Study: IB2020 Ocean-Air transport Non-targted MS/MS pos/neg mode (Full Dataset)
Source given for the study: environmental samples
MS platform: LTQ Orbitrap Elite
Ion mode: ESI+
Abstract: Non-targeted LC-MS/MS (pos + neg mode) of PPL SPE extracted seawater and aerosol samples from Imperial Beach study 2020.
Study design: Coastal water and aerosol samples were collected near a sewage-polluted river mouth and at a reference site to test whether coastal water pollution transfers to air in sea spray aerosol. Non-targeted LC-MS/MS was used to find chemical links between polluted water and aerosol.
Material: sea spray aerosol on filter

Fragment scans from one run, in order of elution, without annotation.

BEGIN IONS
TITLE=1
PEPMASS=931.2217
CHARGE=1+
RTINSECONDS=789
931.221 100
796.339 8
460.107 7
133.039 7
72.894 7
636.580 7
104.958 7
542.943 7
68.888 7
80.868 6
193.222 6
258.221 6
297.264 6
334.876 6
END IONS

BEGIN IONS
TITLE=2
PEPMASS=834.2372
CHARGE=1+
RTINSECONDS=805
299.061 100
239.094 97
355.069 84
167.055 66
357.067 61
359.028 53
301.059 52
356.070 39
91.057 36
361.026 35
300.062 32
225.042 29
241.092 27
240.096 24
END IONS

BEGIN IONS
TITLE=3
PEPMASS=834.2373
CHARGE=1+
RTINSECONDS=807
299.061 100
355.069 76
239.094 75
167.055 56
357.066 51
301.058 42
359.027 40
300.061 39
356.069 38
225.042 28
361.025 27
91.057 25
360.028 22
240.095 21
END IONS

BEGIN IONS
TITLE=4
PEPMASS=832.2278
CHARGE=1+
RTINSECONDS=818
299.061 100
355.069 95
239.094 84
359.028 56
167.055 48
225.041 22
373.080 21
344.975 21
285.008 17
415.034 17
91.057 17
149.044 16
418.995 16
303.021 13
END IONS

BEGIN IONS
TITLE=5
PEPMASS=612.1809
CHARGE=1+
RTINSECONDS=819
357.067 100
355.069 60
239.094 55
91.057 44
299.061 41
356.069 38
301.058 32
167.055 30
241.091 26
285.008 23
240.095 20
375.077 19
300.061 18
420.992 18
END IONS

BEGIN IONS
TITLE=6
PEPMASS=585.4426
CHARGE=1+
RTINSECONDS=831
585.439 100
133.085 18
134.088 11
89.059 9
515.550 7
503.657 7
269.264 6
156.933 6
363.262 6
333.136 6
188.183 6
123.041 6
138.129 6
479.687 6
END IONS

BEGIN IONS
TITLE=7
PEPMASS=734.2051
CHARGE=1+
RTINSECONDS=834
93.036 100
418.993 63
167.055 51
239.094 47
299.061 30
223.063 27
241.073 26
153.072 25
116.052 22
355.069 21
285.009 21
417.083 18
283.029 17
169.034 16
END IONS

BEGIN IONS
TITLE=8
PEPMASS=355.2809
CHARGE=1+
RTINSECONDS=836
355.279 100
308.898 14
90.976 6
244.267 4
347.296 4
70.049 4
195.145 4
160.176 4
103.993 3
172.834 3
70.096 3
END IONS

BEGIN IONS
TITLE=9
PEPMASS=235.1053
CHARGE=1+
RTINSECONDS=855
235.106 100
151.038 50
111.053 17
211.927 3
226.893 3
131.974 3
217.085 3
217.158 2
175.111 2
175.147 2
217.122 2
113.963 2
175.074 2
189.127 2
END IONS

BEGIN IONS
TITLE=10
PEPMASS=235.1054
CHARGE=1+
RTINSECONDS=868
235.106 100
151.039 49
111.053 19
217.121 3
217.158 3
189.126 2
131.973 2
175.110 2
175.074 2
175.147 2
179.105 1
207.100 1
193.121 1
217.084 1
END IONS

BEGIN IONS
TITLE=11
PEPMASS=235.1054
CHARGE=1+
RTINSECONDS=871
235.106 100
151.038 52
111.053 19
217.158 3
217.121 3
175.112 2
217.085 2
175.075 2
131.974 2
193.122 2
211.928 1
193.086 1
175.147 1
119.085 1
END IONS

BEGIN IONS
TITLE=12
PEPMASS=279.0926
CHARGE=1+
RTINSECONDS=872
279.093 100
219.056 3
261.147 2
273.920 1
255.880 1
261.184 1
149.163 1
159.115 1
237.906 1
104.958 1
263.132 1
211.795 1
144.957 1
60.070 1
END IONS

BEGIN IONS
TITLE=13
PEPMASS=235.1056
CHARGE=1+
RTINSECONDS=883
235.106 100
151.039 48
111.053 18
217.158 3
217.121 3
189.090 2
217.086 2
189.164 2
131.974 2
189.127 2
175.111 2
211.928 1
175.076 1
165.090 1
END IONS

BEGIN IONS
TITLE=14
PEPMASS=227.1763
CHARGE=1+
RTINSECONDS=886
227.175 100
100.112 64
209.164 42
117.138 2
216.891 2
209.116 1
END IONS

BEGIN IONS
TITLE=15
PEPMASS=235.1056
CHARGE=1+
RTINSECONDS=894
235.106 100
151.039 50
111.053 17
217.157 3
217.122 3
189.091 2
217.085 2
147.116 2
175.148 2
179.107 2
211.928 2
193.122 1
199.148 1
189.164 1
END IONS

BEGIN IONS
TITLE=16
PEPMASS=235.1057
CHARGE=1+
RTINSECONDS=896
235.106 100
151.039 50
111.053 18
217.121 3
217.159 2
217.084 2
175.110 2
189.126 2
193.121 2
147.115 2
189.090 2
175.148 2
177.090 1
133.100 1
END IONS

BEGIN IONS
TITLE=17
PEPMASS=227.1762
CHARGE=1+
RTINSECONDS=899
227.175 100
100.112 65
209.164 45
117.138 2
216.892 1
END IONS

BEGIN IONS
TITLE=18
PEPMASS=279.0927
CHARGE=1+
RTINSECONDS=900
279.093 100
219.059 2
261.223 2
261.186 2
261.113 1
261.149 1
194.233 1
273.923 1
154.030 1
168.205 1
170.845 1
159.126 1
258.108 1
262.211 1
END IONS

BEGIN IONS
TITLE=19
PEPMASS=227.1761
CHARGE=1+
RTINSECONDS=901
227.175 100
100.112 63
209.164 42
117.138 2
199.111 2
209.116 2
181.085 1
167.070 1
199.074 1
END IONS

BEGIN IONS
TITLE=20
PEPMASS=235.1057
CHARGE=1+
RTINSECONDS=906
235.106 100
151.038 46
111.053 17
217.121 3
189.128 2
189.092 2
217.159 2
217.087 2
179.107 2
189.164 2
175.076 2
199.149 1
193.122 1
193.086 1
END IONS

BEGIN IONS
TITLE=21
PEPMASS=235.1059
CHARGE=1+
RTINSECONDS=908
235.106 100
151.039 51
111.053 18
217.158 4
217.120 4
217.087 3
189.091 3
175.112 3
161.096 2
175.148 2
193.123 2
175.076 2
207.101 2
179.107 2
END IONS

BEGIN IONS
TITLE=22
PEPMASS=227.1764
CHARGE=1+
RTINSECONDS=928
227.175 100
100.112 61
209.165 43
117.138 2
END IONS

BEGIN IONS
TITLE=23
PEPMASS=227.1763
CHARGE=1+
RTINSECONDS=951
227.175 100
100.112 59
209.164 42
117.138 2
END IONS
